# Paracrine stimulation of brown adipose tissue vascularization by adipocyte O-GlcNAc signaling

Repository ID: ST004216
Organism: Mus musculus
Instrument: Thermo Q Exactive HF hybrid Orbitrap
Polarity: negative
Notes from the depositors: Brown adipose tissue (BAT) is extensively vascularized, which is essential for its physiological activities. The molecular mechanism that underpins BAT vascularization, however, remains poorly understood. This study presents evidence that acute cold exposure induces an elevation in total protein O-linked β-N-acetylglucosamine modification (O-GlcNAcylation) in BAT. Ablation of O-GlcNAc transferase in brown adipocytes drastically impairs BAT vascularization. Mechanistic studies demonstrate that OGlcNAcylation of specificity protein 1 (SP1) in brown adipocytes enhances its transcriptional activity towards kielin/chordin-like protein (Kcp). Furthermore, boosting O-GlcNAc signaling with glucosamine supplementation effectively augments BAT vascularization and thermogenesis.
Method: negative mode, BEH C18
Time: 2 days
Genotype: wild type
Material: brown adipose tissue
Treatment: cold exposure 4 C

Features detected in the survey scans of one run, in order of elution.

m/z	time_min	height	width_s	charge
116.072	5.32	7.1e4	2	-
165.019	5.33	1.5e5	6	-
277.156	5.33	3.2e4	3	1
224.129	5.33	4.0e4	7	1
206.119	5.33	2.0e4	7	-
641.353	5.33	1.9e4	3	1
171.103	5.34	6.0e4	5	1
181.918	5.34	1.4e4	198	-
126.905	5.35	6.0e4	41	-
164.927	5.36	4.0e4	241	-
191.946	5.37	5.8e4	220	-
146.962	5.37	4.8e4	52	-
102.957	5.39	7.1e4	25	-
600.318	5.39	1.3e4	3	-
159.103	5.40	7.0e4	3	1
122.025	5.41	1.4e5	16	-
100.934	5.41	6.4e4	15	-
151.040	5.41	2.5e4	4	-
124.040	5.41	5.9e4	269	-
321.178	5.42	1.5e4	3	-
158.979	5.43	1.4e5	3	-
377.070	5.43	2.0e4	3	-
198.114	5.47	4.4e4	7	1
119.947	5.48	1.2e5	28	-
213.077	5.48	9.3e4	3	1
99.926	5.48	2.9e4	152	-
298.054	5.48	1.9e4	3	-
281.064	5.48	1.5e4	2	-
141.092	5.49	1.5e5	3	1
158.979	5.49	1.4e5	6	-
213.056	5.49	3.1e4	5	-
165.019	5.53	1.7e5	11	-
121.030	5.53	1.1e5	23	-
183.103	5.53	2.5e4	4	-
100.934	5.54	6.8e4	5	-
184.098	5.56	5.6e4	3	1
467.181	5.56	2.1e4	3	-
145.051	5.57	2.0e4	11	-
440.162	5.57	1.7e4	3	-
130.087	5.58	1.4e5	282	-
158.979	5.58	1.3e5	5	-
145.051	5.60	1.8e4	2	-
116.072	5.61	7.4e4	14	-
221.082	5.63	1.7e5	3	1
121.030	5.63	1.0e5	2	-
126.905	5.65	4.9e4	7	-
121.030	5.66	1.1e5	2	-
256.155	5.67	1.5e4	3	-
165.019	5.68	1.8e5	7	-
158.979	5.68	1.4e5	7	-
101.024	5.68	7.6e4	27	-
172.080	5.68	3.6e4	5	-
200.129	5.68	3.1e4	3	-
343.140	5.69	3.3e4	3	-
121.030	5.70	1.2e5	6	-
100.934	5.70	6.8e4	9	-
218.122	5.72	8.1e4	3	1
122.025	5.73	1.3e5	5	-
661.853	5.73	4.0e4	3	2
239.129	5.77	1.8e4	5	-
179.056	5.77	1.7e4	51	-
197.118	5.78	2.4e4	4	1
158.979	5.79	1.4e5	3	-
121.030	5.79	1.1e5	2	-
165.019	5.81	2.1e5	8	-
150.002	5.81	2.3e4	4	-
122.025	5.82	1.4e5	8	-
121.030	5.82	1.2e5	4	-
241.073	5.83	2.6e5	3	1
357.138	5.84	2.3e4	3	-
158.979	5.85	1.3e5	7	-
198.114	5.85	1.3e4	3	-
145.051	5.85	2.1e4	9	-
165.019	5.86	2.0e5	5	-
294.134	5.86	5.0e4	3	1
152.035	5.87	1.6e4	5	-
121.030	5.88	1.2e5	2	-
283.075	5.88	2.2e4	3	-
228.160	5.89	2.1e5	3	1
101.024	5.89	7.5e4	24	-
126.905	5.90	4.7e4	9	-
229.144	5.91	1.8e5	4	1
121.030	5.91	1.2e5	4	-
103.040	5.91	5.1e4	218	-
122.025	5.92	1.3e5	3	-
158.979	5.92	1.4e5	4	-
313.111	5.92	1.2e5	3	1
102.957	5.92	7.8e4	12	-
335.093	5.92	1.6e4	3	-
357.138	5.93	2.5e4	3	-
129.976	5.94	1.8e5	71	-
206.064	5.94	2.9e4	3	-
145.051	5.94	2.3e4	4	-
166.924	5.94	1.4e4	216	-
273.170	5.95	1.5e4	4	-
274.156	5.95	1.3e4	3	-
165.019	5.96	2.1e5	4	-
126.905	5.96	5.3e4	13	-
259.933	5.96	2.0e4	203	-
198.114	5.96	1.5e4	3	-
861.398	5.96	1.4e4	6	2
318.203	5.98	2.1e4	3	-
335.193	5.98	2.0e4	3	-
165.019	6.00	2.0e5	3	-
121.030	6.00	1.2e5	6	-
146.962	6.00	4.2e4	3	-
231.160	6.00	2.1e4	3	-
232.915	6.00	1.8e4	189	-
175.969	6.02	2.3e4	219	-
148.950	6.02	1.6e4	198	-
257.176	6.03	2.4e4	5	-
100.934	6.04	8.2e4	20	-
242.943	6.04	8.1e4	247	-
283.155	6.04	2.3e4	3	-
145.051	6.04	1.8e4	3	-
165.019	6.05	2.2e5	2	-
335.193	6.06	1.8e4	3	-
158.979	6.08	1.4e5	7	-
243.956	6.10	1.4e4	167	-
223.028	6.11	7.8e4	3	-
241.039	6.11	2.2e4	3	-
121.030	6.12	1.2e5	8	-
102.957	6.13	9.4e4	23	-
116.072	6.13	7.7e4	54	-
145.051	6.14	2.3e4	14	-
255.160	6.14	1.4e4	6	-
187.134	6.15	6.5e4	3	1
185.118	6.15	6.4e4	4	1
173.118	6.15	4.8e4	3	1
165.019	6.18	2.3e5	8	-
152.035	6.18	5.0e4	3	-
122.025	6.21	1.4e5	30	-
121.030	6.21	1.3e5	6	-
100.934	6.23	8.2e4	12	-
284.186	6.23	1.6e4	3	-
834.966	6.24	1.7e4	3	2
200.129	6.25	1.4e5	3	1
899.014	6.25	1.4e4	4	2
270.171	6.26	1.5e4	3	-
101.024	6.29	7.0e4	3	1
289.069	6.29	1.9e4	4	-
121.030	6.30	1.6e5	11	-
273.044	6.30	1.4e4	3	-
146.962	6.31	4.3e4	90	-
165.019	6.32	2.5e5	9	-
199.134	6.32	2.8e4	6	-
253.144	6.32	1.5e4	4	-
145.051	6.34	2.3e4	9	-
231.160	6.35	2.6e4	3	-
222.113	6.36	1.8e4	3	-
423.231	6.37	6.6e4	3	1
193.087	6.37	2.5e4	3	-
102.957	6.38	9.4e4	5	-
119.947	6.39	1.4e5	40	-
158.979	6.39	1.3e5	10	-
236.096	6.39	3.2e4	3	-
201.150	6.39	1.5e4	5	-
173.118	6.40	1.2e5	4	1
317.154	6.40	2.6e4	3	-
363.159	6.40	1.3e4	2	-
223.028	6.41	2.7e5	3	1
241.039	6.41	7.9e4	3	-
224.028	6.41	4.1e4	3	-
371.153	6.43	1.5e4	5	-
423.231	6.45	8.2e4	3	1
178.124	6.45	2.3e4	3	-
101.024	6.46	7.2e4	16	1
102.957	6.49	1.0e5	6	-
281.116	6.49	1.8e4	4	-
291.145	6.49	1.4e4	4	-
158.979	6.50	1.3e5	10	-
405.224	6.50	1.3e4	4	-
165.019	6.51	2.7e5	11	-
236.078	6.51	2.9e4	3	-
188.111	6.51	1.8e4	3	-
133.051	6.51	1.5e4	273	-
349.109	6.52	5.0e4	3	1
121.030	6.54	1.4e5	9	-
100.934	6.54	9.3e4	19	-
165.019	6.55	2.7e5	3	-
332.219	6.56	3.7e4	3	-
349.209	6.56	3.3e4	3	-
322.190	6.56	2.1e4	3	-
310.163	6.57	2.0e4	3	-
257.176	6.57	2.8e4	3	-
315.181	6.57	1.9e4	4	-
253.144	6.58	4.4e4	4	1
165.019	6.59	2.7e5	4	-
122.025	6.59	1.3e5	23	-
185.118	6.61	1.5e5	3	1
350.923	6.62	1.7e4	167	-
227.129	6.64	1.6e5	5	1
243.160	6.65	8.0e4	3	1
126.905	6.66	6.2e4	48	-
195.953	6.67	1.5e4	112	-
165.019	6.68	2.7e5	4	-
158.979	6.68	1.2e5	6	-
102.957	6.69	1.0e5	11	-
161.046	6.69	9.9e4	308	-
151.026	6.69	3.4e4	6	-
